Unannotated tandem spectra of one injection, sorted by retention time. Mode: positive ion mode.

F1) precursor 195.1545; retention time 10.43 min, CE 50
45.0334/1000
89.0598/551
136.0468/239
173.1700/146

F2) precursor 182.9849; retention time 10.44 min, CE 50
73.6169/851
122.9620/1000
175.5127/900

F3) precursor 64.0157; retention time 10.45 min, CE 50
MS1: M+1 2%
59.6417/1000

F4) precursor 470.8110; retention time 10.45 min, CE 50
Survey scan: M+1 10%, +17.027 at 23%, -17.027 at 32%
78.8004/802
84.4798/744
112.3080/932
134.0430/896
186.4440/793
196.6810/768
405.6060/861
450.2603/1000

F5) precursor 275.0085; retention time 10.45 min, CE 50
130.2937/1000
204.9370/939
214.2169/946
268.3689/880

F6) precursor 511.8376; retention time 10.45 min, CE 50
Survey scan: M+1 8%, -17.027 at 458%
56.5956/850
88.0577/855
89.4325/1000

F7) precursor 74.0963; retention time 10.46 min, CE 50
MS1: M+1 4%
46.0651/104
74.0964/1000

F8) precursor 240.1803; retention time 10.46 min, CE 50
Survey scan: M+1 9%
53.8161/975
88.2105/938
130.6518/926
138.9269/1000

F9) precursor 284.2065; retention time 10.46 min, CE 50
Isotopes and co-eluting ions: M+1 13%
70.4480/991
85.4982/765
165.8935/868
242.0396/1000

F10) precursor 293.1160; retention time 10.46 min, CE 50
56.4200/908
75.5806/899
116.7655/1000
191.1427/803

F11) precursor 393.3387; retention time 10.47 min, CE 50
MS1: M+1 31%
95.0878/135
250.1628/125
251.1660/189
322.2532/1000
378.6693/146

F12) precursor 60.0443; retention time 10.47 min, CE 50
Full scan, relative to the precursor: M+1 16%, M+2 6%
42.0338/20
43.0178/330
53.1205/11
60.0443/1000

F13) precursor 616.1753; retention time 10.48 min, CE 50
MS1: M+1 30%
134.8654/144
389.9664/139
497.1399/443
498.1487/862
557.1647/517
616.1786/1000

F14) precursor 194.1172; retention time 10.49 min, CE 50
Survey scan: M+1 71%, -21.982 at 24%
58.0651/300
107.0493/288
135.0439/1000
194.1172/569

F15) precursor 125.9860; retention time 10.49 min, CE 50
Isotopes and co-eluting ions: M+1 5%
43.0289/378
84.9595/415
108.0445/1000
115.0553/448

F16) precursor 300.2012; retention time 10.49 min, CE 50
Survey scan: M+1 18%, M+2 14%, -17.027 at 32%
77.2258/1000
89.0599/909
159.6603/872

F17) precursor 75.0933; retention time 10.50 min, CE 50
46.0650/899
47.0683/1000
54.9882/247
57.2499/239
69.2199/280

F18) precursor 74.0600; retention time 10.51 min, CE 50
46.0651/1000
74.0600/48

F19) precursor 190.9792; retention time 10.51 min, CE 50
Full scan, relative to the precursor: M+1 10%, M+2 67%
60.2454/999
61.2759/866
83.9914/896
86.9366/825
92.8368/1000

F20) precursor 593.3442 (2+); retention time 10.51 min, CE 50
143.2670/921
221.2024/907
388.7331/1000
603.5582/952

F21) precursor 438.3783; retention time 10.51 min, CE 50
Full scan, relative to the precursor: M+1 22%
62.6211/933
85.5855/957
292.9136/1000

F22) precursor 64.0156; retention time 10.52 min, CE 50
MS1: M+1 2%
47.0218/1000

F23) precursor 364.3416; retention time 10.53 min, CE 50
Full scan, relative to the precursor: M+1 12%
99.3754/866
185.5620/880
304.4163/761
334.1716/1000

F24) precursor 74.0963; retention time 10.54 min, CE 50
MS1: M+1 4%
46.0651/108
74.0964/1000

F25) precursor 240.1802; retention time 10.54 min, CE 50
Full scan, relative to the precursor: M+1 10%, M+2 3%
52.8088/685
138.2764/642
165.5817/832
201.9695/1000

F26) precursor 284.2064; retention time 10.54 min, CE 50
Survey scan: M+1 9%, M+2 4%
91.0797/1000
97.5701/917

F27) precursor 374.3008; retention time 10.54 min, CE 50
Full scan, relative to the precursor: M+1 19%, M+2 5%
55.0227/1000
97.5333/966
139.1842/945

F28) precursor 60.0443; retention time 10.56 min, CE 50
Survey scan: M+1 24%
42.0338/26
43.0178/390
60.0443/1000

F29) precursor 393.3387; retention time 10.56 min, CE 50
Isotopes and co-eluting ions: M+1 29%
290.3607/358
322.2537/1000
385.7369/382

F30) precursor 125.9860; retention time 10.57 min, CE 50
58.0659/330
77.9850/287
79.9634/329
84.9600/415
108.0445/1000

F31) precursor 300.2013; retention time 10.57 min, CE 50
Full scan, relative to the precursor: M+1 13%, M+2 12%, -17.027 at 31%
53.5071/841
108.1985/822
197.8044/1000
252.2667/955

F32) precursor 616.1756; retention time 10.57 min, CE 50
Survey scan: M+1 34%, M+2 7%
497.1420/417
498.1516/1000
557.1620/628
616.1795/906

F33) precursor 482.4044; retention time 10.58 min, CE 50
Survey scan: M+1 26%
82.4646/771
87.8160/816
88.6797/649
128.4589/744
133.0853/1000
185.6790/788
277.2876/686
315.6122/744
443.6104/857
467.7936/775

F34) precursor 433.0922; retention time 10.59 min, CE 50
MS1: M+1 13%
52.0277/505
52.2735/469
71.1272/584
77.5576/464
98.1573/426
261.4913/489
365.1070/1000
417.0116/517

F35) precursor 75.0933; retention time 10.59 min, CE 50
46.0650/1000
47.0683/888
55.8116/296
65.9687/322

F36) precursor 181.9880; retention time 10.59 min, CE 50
55.9071/191
96.9720/329
111.0917/219
139.1234/1000

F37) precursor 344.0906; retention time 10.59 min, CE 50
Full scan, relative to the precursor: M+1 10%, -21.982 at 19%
57.0189/322
89.0594/375
193.8598/325
335.4062/361
344.0913/1000

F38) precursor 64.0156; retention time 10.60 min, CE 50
42.2976/976
61.5642/1000

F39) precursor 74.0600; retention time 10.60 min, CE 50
46.0650/1000

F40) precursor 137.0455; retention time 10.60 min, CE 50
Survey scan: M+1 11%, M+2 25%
78.1557/99
137.0455/1000

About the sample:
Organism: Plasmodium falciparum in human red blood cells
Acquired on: Thermo Orbitrap Exploris 240
Time: 12 h
Health: infected
Strain: PfD7-GFP
Material: red blood cells
Dose: 41 µM
Sample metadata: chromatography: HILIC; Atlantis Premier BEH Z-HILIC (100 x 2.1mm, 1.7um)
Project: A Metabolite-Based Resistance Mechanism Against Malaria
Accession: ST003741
